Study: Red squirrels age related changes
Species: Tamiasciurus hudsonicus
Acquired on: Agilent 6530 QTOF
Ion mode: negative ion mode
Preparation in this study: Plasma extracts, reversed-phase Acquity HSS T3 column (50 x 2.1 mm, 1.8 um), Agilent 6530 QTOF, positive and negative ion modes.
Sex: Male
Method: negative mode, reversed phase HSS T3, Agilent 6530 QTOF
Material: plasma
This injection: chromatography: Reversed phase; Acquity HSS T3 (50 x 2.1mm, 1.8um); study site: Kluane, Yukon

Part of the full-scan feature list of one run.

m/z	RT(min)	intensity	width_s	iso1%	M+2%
717.473	23.08	1.5e3	6	-	-
480.220	23.09	5.8e3	4	47	15
295.264	23.09	4.0e3	6	-	-
882.550	23.10	5.1e3	11	-	-
864.556	23.10	4.2e3	7	44	-
820.524	23.10	2.2e3	8	-	-
986.549	23.10	1.5e3	12	66	-
711.505	23.10	4.3e3	7	-	-
789.511	23.10	1.5e3	12	-	-
928.562	23.11	3.3e3	8	62	-
539.359	23.11	1.6e3	5	-	-
776.539	23.12	3.3e3	6	-	-
744.489	23.12	2.5e3	5	56	-
800.540	23.13	4.8e3	10	50	-
773.513	23.13	3.3e3	9	-	-
712.504	23.13	2.0e3	7	-	-
962.574	23.13	2.0e3	9	-	-
853.537	23.13	1.9e3	16	-	-
363.250	23.13	1.7e3	3	-	-
701.478	23.13	1.6e3	8	-	-
864.577	23.14	5.2e3	4	-	-
806.552	23.14	4.8e3	7	48	-
838.526	23.14	4.5e3	20	53	-
725.512	23.14	3.1e3	7	-	-
468.216	23.14	2.0e3	5	35	-
462.370	23.14	1.9e3	3	-	-
610.409	23.14	1.5e3	4	43	-
884.561	23.15	7.2e3	26	-	-
908.569	23.15	2.3e3	3	61	-
873.564	23.15	1.9e3	15	-	-
994.532	23.15	1.6e3	6	50	-
770.499	23.15	7.0e3	7	49	-
926.546	23.15	6.2e3	5	57	-
968.540	23.15	3.8e3	9	58	-
910.570	23.15	3.2e3	6	-	-
888.572	23.15	2.7e3	6	-	-
754.500	23.15	2.4e3	5	64	-
891.548	23.16	3.1e3	18	-	-
848.544	23.17	9.2e3	7	52	-
174.955	23.17	3.1e3	7	-	-
917.555	23.17	1.7e3	5	-	-
173.926	23.20	5.9e3	7	-	-
129.936	23.20	5.9e3	6	-	-
173.958	23.20	5.0e3	7	-	-
231.931	23.20	3.4e3	6	-	-
163.898	23.20	2.7e3	5	-	-
134.865	23.20	2.7e3	17	-	-
101.936	23.20	2.6e3	7	-	-
119.908	23.20	2.1e3	5	-	-
203.972	23.20	1.8e3	7	-	-
701.493	23.20	1.8e3	5	57	-
115.957	23.20	1.5e3	2	-	-
333.280	23.20	1.5e3	4	-	-
362.944	23.20	2.3e3	5	-	-
134.890	23.20	2.0e3	13	-	-
768.492	23.20	1.6e3	11	61	-
821.528	23.20	1.5e3	11	-	-
733.493	23.20	1.5e3	9	-	-
587.431	23.20	1.5e3	7	-	-
790.529	23.21	8.1e3	4	48	-
709.484	23.21	7.4e3	6	44	-
470.199	23.21	7.3e3	6	40	11
946.566	23.21	3.8e3	5	60	-
847.556	23.21	3.8e3	13	-	-
442.233	23.21	3.0e3	4	-	-
699.463	23.21	3.0e3	7	45	-
914.553	23.21	1.4e3	5	-	-
868.555	23.22	6.2e3	8	48	54
692.487	23.22	3.2e3	7	-	-
601.204	23.22	3.0e3	3	51	-
930.741	23.22	1.8e3	3	-	-
729.622	23.23	2.8e3	4	62	30
680.491	23.23	2.4e3	4	-	-
839.511	23.23	2.2e3	4	-	-
659.442	23.23	1.6e3	4	-	-
567.536	23.24	7.7e3	3	44	-
708.466	23.24	6.9e3	3	-	-
947.748	23.24	5.3e3	3	48	26
319.241	23.24	4.8e3	3	20	-
931.759	23.24	4.5e3	4	-	-
402.165	23.24	3.5e3	4	34	36
341.224	23.24	3.4e3	4	-	-
657.505	23.24	3.1e3	3	42	-
946.731	23.24	3.1e3	3	-	-
398.213	23.24	3.0e3	4	-	-
746.500	23.24	2.2e3	4	53	32
936.744	23.24	2.0e3	3	-	-
698.474	23.24	2.0e3	3	-	-
684.470	23.24	2.0e3	6	-	-
666.461	23.24	1.9e3	4	-	-
929.725	23.24	1.7e3	5	-	-
752.488	23.24	1.5e3	9	-	-
824.526	23.25	5.8e3	8	55	-
822.533	23.25	2.3e3	13	-	-
463.327	23.25	2.2e3	3	-	-
667.470	23.25	1.9e3	5	-	-
607.392	23.25	1.7e3	3	-	-
661.445	23.25	1.4e3	6	-	-
431.196	23.26	5.7e3	6	27	-
808.528	23.28	7.9e3	4	47	56
730.504	23.28	1.9e3	6	52	-
954.547	23.28	1.8e3	4	-	-
442.238	23.28	1.6e3	4	-	-
894.575	23.29	2.5e3	7	-	-
715.525	23.29	1.5e3	4	-	-
720.501	23.30	2.0e3	4	-	-
624.425	23.31	6.0e3	3	42	-
457.215	23.31	5.4e3	3	-	-
882.551	23.31	3.5e3	7	60	-
536.373	23.31	2.7e3	3	35	-
496.215	23.31	2.6e3	4	-	-
409.204	23.31	2.5e3	3	44	-
746.518	23.31	2.4e3	3	73	30
723.491	23.31	1.6e3	3	57	-
702.489	23.31	1.6e3	3	-	-
438.208	23.32	5.5e3	4	-	-
721.495	23.32	3.8e3	3	-	-
866.557	23.32	3.7e3	14	49	-
998.557	23.32	2.2e3	7	-	-
828.540	23.32	1.7e3	19	-	-
794.517	23.32	1.7e3	5	-	-
948.541	23.32	1.6e3	8	-	-
697.486	23.32	1.5e3	3	-	-
424.229	23.32	1.4e3	3	-	-
447.347	23.33	2.1e3	3	-	-
717.504	23.33	1.8e3	11	-	-
838.540	23.33	1.8e3	10	-	-
914.571	23.33	1.5e3	11	-	-
756.518	23.34	5.9e3	4	60	-
683.461	23.34	4.1e3	11	-	-
727.535	23.34	3.7e3	6	-	-
920.558	23.34	2.6e3	10	53	-
728.525	23.34	1.8e3	4	42	-
771.508	23.34	1.5e3	10	-	-
760.539	23.34	1.4e3	2	52	-
650.445	23.35	2.6e3	3	57	-
467.330	23.36	1.6e3	3	-	-
804.534	23.36	1.5e3	10	-	-
589.446	23.37	1.6e3	8	42	29
689.464	23.38	2.2e3	15	49	-
946.521	23.38	1.6e3	10	-	-
990.525	23.38	1.5e3	17	-	-
297.280	23.39	2.9e3	3	-	-
669.494	23.39	2.7e3	5	39	-
134.869	23.39	2.2e3	5	-	-
997.544	23.39	1.8e3	12	-	-
173.958	23.40	8.0e3	6	-	-
129.936	23.40	7.8e3	5	-	-
491.360	23.40	7.6e3	19	39	18
231.932	23.40	4.9e3	13	-	-
203.972	23.40	3.3e3	5	20	-
449.313	23.40	1.9e3	18	44	-
159.946	23.40	1.8e3	14	-	-
171.948	23.40	1.7e3	6	-	-
744.529	23.40	1.5e3	8	57	-
712.508	23.40	2.1e3	7	-	-
462.370	23.41	2.4e3	4	45	-
806.514	23.42	5.3e3	8	44	-
711.504	23.43	4.3e3	7	-	-
996.540	23.43	2.7e3	11	-	-
822.542	23.43	1.7e3	7	-	-
832.557	23.44	5.7e3	4	-	-
820.561	23.44	2.8e3	11	47	-
681.452	23.45	5.3e3	7	44	-
470.232	23.45	3.4e3	4	42	-
297.279	23.45	3.1e3	3	-	-
770.516	23.45	2.2e3	4	-	-
701.475	23.45	1.5e3	8	69	-
569.342	23.45	1.8e3	9	42	34
872.574	23.46	2.4e3	8	-	-
926.545	23.46	1.5e3	8	61	-
880.569	23.47	1.5e3	7	53	-
910.551	23.48	4.3e3	7	57	-
956.579	23.48	2.0e3	6	53	-
593.407	23.48	1.8e3	3	58	-
879.571	23.48	1.5e3	9	-	-
477.358	23.49	2.8e3	3	33	-
351.289	23.49	2.7e3	3	-	-
523.364	23.49	2.3e3	4	-	-
513.336	23.49	2.0e3	3	41	-
462.371	23.50	5.0e3	3	29	-
134.890	23.50	2.0e3	10	-	-
134.865	23.50	2.3e3	10	-	-
638.439	23.50	1.8e3	5	48	-
716.488	23.51	3.8e3	3	-	-
348.945	23.51	2.4e3	12	-	-
814.552	23.52	2.4e3	4	51	-
830.557	23.53	4.1e3	10	53	-
637.433	23.54	2.2e3	3	-	-
812.515	23.54	1.5e3	8	53	-
874.580	23.55	2.9e3	9	55	-
872.587	23.55	1.6e3	5	-	-
988.530	23.55	1.4e3	10	57	-
998.557	23.55	3.5e3	5	-	-
920.543	23.55	2.9e3	7	60	52
607.389	23.57	3.9e3	3	31	13
597.360	23.57	1.6e3	2	38	42
657.450	23.58	2.0e3	6	42	-
687.484	23.58	2.0e3	13	40	30
904.549	23.60	3.2e3	4	48	53
932.554	23.60	1.9e3	3	43	-
976.543	23.60	1.5e3	5	-	-
462.370	23.60	3.0e3	3	25	-
461.364	23.61	3.3e3	4	-	-
982.562	23.61	3.1e3	5	56	30
497.340	23.61	2.6e3	4	-	-
778.568	23.62	3.9e3	3	40	-
850.546	23.62	2.3e3	4	-	-
732.561	23.62	2.2e3	3	52	-
686.483	23.62	2.2e3	8	-	-
820.548	23.62	1.8e3	12	46	-
972.534	23.62	1.5e3	7	-	-
910.566	23.63	1.8e3	6	-	-
746.542	23.63	1.6e3	3	45	-
677.500	23.64	6.9e3	5	50	14
667.475	23.64	5.1e3	8	47	46
894.579	23.64	1.5e3	9	-	-
423.228	23.64	1.5e3	23	-	-
818.555	23.65	8.7e3	6	52	-
954.565	23.65	4.2e3	5	50	-
898.575	23.65	1.9e3	5	60	-
555.440	23.65	1.5e3	12	-	-
433.236	23.65	2.3e3	36	-	-
782.536	23.65	2.0e3	14	53	-
808.529	23.65	1.6e3	7	-	-
615.235	23.66	2.0e3	3	49	24
787.526	23.66	1.9e3	4	68	-
379.282	23.67	5.2e3	3	28	-
440.224	23.67	4.7e3	3	-	-
498.230	23.67	4.7e3	3	39	-
750.547	23.67	4.5e3	3	55	23
459.227	23.67	4.2e3	3	-	-
749.546	23.67	2.7e3	4	-	-
709.506	23.67	2.2e3	4	48	67
629.239	23.67	2.2e3	4	56	24
441.233	23.67	1.9e3	4	-	-
470.263	23.67	1.8e3	3	-	-
430.196	23.67	1.6e3	3	35	-
840.543	23.68	3.4e3	4	54	-
876.590	23.70	4.4e3	7	53	-
652.457	23.71	6.4e3	4	39	-
981.557	23.71	2.0e3	6	-	-
902.537	23.72	3.6e3	10	-	-
842.556	23.73	8.9e3	5	56	-
872.602	23.74	7.5e3	9	59	-
510.266	23.74	7.0e3	3	35	11
762.571	23.74	5.7e3	3	45	-
889.600	23.74	5.2e3	7	-	-
752.544	23.74	2.3e3	3	41	-
878.578	23.74	2.2e3	6	49	51
910.553	23.74	1.9e3	4	57	-
523.365	23.74	1.6e3	3	-	-
956.580	23.75	1.9e3	12	59	34
524.249	23.75	1.7e3	2	-	-
466.241	23.75	1.6e3	3	-	-
772.543	23.75	5.2e3	4	58	-
718.502	23.75	3.0e3	4	-	-
742.538	23.75	2.1e3	4	53	-
719.514	23.75	1.9e3	3	-	-
936.565	23.75	1.6e3	8	53	-
735.521	23.76	4.2e3	4	43	42
813.537	23.76	3.6e3	5	56	20
884.568	23.76	2.4e3	4	-	-
866.566	23.76	1.8e3	14	-	-
936.555	23.76	1.6e3	8	55	-
868.571	23.77	8.7e3	6	52	-
822.552	23.77	2.8e3	6	67	-
974.534	23.78	1.5e3	11	-	-
756.521	23.79	5.1e3	4	53	-
784.552	23.79	1.4e3	5	65	-
980.547	23.80	4.1e3	11	54	-
903.540	23.80	1.7e3	9	-	-
818.556	23.80	3.3e3	4	50	-
860.581	23.80	2.4e3	3	-	-
970.523	23.80	1.6e3	11	-	-
653.498	23.81	1.8e3	4	46	-
755.547	23.81	1.8e3	4	-	-
760.556	23.82	4.9e3	4	43	-
833.571	23.82	2.5e3	4	-	-
750.532	23.82	2.4e3	3	65	43
621.438	23.82	1.9e3	4	51	-
595.290	23.83	8.3e3	20	29	-
685.480	23.83	5.4e3	5	41	38
619.290	23.83	4.8e3	24	-	-
428.188	23.83	1.5e3	12	-	-
695.511	23.84	5.6e3	6	53	-
798.555	23.84	3.5e3	4	50	19
665.456	23.84	3.1e3	7	45	-
820.568	23.84	2.7e3	4	-	-
874.609	23.85	2.7e3	6	-	-
832.588	23.85	2.7e3	4	-	-
136.894	23.85	2.4e3	5	-	-
822.562	23.85	2.0e3	2	-	-
675.484	23.85	2.7e3	7	52	-
620.293	23.85	1.7e3	22	-	-
887.580	23.86	5.9e3	4	-	-
954.565	23.86	2.6e3	5	57	-
791.514	23.86	2.1e3	4	51	58
801.538	23.87	7.6e3	4	48	15
723.523	23.87	7.3e3	4	49	43
763.560	23.87	4.3e3	4	47	-
831.563	23.87	1.6e3	5	-	-
134.892	23.90	4.3e3	13	-	-
134.865	23.90	3.0e3	26	-	-
153.869	23.90	1.5e3	15	-	-
163.898	23.90	7.6e3	15	-	-
557.458	23.90	3.0e3	8	40	-
102.946	23.90	1.9e3	13	-	-
352.916	23.90	1.9e3	12	-	-
98.939	23.90	1.9e3	6	-	-
118.925	23.90	1.7e3	7	-	-
606.485	23.90	1.7e3	3	-	-
119.908	23.91	6.3e3	11	15	35
860.561	23.91	3.4e3	9	-	-
128.949	23.91	2.7e3	7	-	-
205.841	23.91	2.1e3	5	-	-
159.946	23.91	1.7e3	16	-	-
687.492	23.91	1.6e3	6	40	37
616.514	23.91	1.5e3	2	-	-
481.330	23.91	1.4e3	7	37	-
325.185	23.92	9.1e3	6	24	10
293.179	23.92	6.7e3	6	20	-
174.956	23.92	4.7e3	66	-	-
132.868	23.92	2.9e3	38	-	-
798.537	23.92	2.9e3	3	-	-
938.573	23.92	2.7e3	9	59	-
180.972	23.92	2.2e3	15	-	-
179.056	23.92	2.1e3	7	-	-
363.947	23.92	1.6e3	17	-	-
215.033	23.92	1.5e3	6	-	-
165.895	23.93	2.6e3	15	-	-
351.186	23.93	2.4e3	5	-	-
242.943	23.93	1.8e3	19	-	-
782.534	23.93	1.6e3	5	-	-
858.583	23.93	1.6e3	11	-	-
248.961	23.94	4.8e3	26	-	-
170.870	23.94	1.6e3	6	-	-
848.555	23.95	4.5e3	5	62	-
863.560	23.95	2.4e3	8	-	-
160.841	23.95	2.3e3	5	-	-
110.976	23.95	2.3e3	5	-	-
207.836	23.95	2.3e3	8	-	-
162.839	23.95	2.2e3	5	-	-
720.520	23.95	1.9e3	3	-	-
115.956	23.95	1.5e3	9	-	-
565.371	23.95	6.4e3	3	42	45
774.532	23.95	5.9e3	4	49	-
201.889	23.95	2.0e3	7	-	-
764.521	23.95	2.0e3	3	-	-
348.945	23.96	3.0e3	10	37	-
171.947	23.96	1.5e3	26	-	-
362.946	23.97	5.3e3	28	-	-
786.548	23.97	3.1e3	4	52	-
376.927	23.97	1.8e3	24	-	-
812.548	23.97	1.7e3	5	-	-
759.563	23.98	1.6e3	5	-	-
882.509	23.99	3.1e3	5	55	50
661.446	23.99	1.7e3	11	-	-
960.522	24.00	4.4e3	5	59	26
351.327	24.00	2.3e3	4	29	-
950.495	24.00	1.8e3	5	47	46
954.511	24.00	1.5e3	3	64	-
524.281	24.00	1.5e3	4	-	-
136.893	24.03	2.2e3	6	-	-
207.923	24.03	2.2e3	17	-	-
914.576	24.04	2.9e3	4	48	23
836.557	24.04	2.6e3	5	63	65
428.189	24.05	1.8e3	6	-	-
807.530	24.07	2.3e3	7	-	-
697.524	24.07	2.1e3	4	47	-
651.484	24.07	1.9e3	5	-	-
878.534	24.07	1.5e3	7	-	-
671.500	24.07	1.5e3	6	40	-
742.542	24.08	2.9e3	3	40	-
833.517	24.08	2.7e3	6	-	-
659.514	24.09	9.2e3	3	38	-
820.568	24.09	2.3e3	6	61	-
758.541	24.09	2.1e3	5	56	-
580.496	24.09	1.9e3	4	49	-
459.347	24.09	1.7e3	3	-	-
681.530	24.10	4.1e3	5	42	-
766.540	24.10	1.9e3	5	59	-
653.583	24.11	4.5e3	3	44	-
822.568	24.11	1.5e3	5	52	-
805.527	24.12	4.6e3	6	-	-
868.562	24.12	4.1e3	4	55	-
877.530	24.12	2.6e3	6	-	-
643.554	24.12	2.5e3	4	41	-
834.525	24.12	1.7e3	6	-	-
883.543	24.13	5.8e3	7	52	-
874.558	24.13	4.2e3	5	55	24
945.516	24.13	1.4e3	8	79	-
667.471	24.14	3.3e3	6	50	46
951.529	24.14	1.8e3	4	59	29
226.978	24.14	1.5e3	156	-	-
812.546	24.15	4.4e3	4	50	-
590.491	24.15	4.3e3	3	42	44
163.897	24.15	3.5e3	4	-	-
362.947	24.15	3.1e3	4	28	-
119.908	24.15	2.8e3	4	-	-
